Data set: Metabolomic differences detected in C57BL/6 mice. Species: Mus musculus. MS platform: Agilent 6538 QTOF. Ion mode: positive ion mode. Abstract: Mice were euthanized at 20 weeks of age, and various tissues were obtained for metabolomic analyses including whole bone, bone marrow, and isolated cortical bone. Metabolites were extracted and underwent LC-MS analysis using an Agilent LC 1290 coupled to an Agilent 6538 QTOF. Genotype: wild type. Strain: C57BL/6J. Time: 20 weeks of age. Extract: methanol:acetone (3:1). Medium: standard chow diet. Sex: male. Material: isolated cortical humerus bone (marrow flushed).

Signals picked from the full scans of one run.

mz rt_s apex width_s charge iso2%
664.883 1464 1.4e3 20 - -
158.013 1466 1.3e3 14 - -
169.163 1467 2.3e3 44 - -
703.855 1467 1.3e3 31 - -
558.844 1467 1.2e3 16 - -
305.148 1470 4.3e3 7 - -
240.171 1470 1.3e3 20 - -
610.910 1470 1.3e3 11 - -
163.125 1471 2.1e3 46 - -
354.886 1471 1.3e3 26 - -
353.047 1471 1.2e3 27 - -
369.252 1473 1.9e3 19 - -
355.279 1473 1.3e3 27 - -
379.913 1474 1.6e3 30 - -
270.975 1475 5.3e3 11 - -
610.902 1475 1.3e3 22 - -
274.058 1478 1.5e3 44 - -
388.935 1478 1.3e3 25 - -
198.121 1479 2.7e3 16 - -
291.116 1479 1.6e3 18 - -
556.848 1481 2.6e3 22 - -
744.848 1481 1.6e3 16 - -
305.148 1482 4.1e3 10 - -
336.925 1485 2.5e3 11 - -
678.892 1485 1.3e3 14 - -
333.150 1485 1.2e3 15 - -
269.985 1486 2.4e3 16 - -
267.090 1486 1.2e3 12 - -
252.959 1488 1.6e3 10 - -
270.975 1489 5.0e3 7 - -
240.171 1489 1.2e3 11 - -
291.110 1490 1.9e3 11 - -
163.130 1490 1.4e3 11 - -
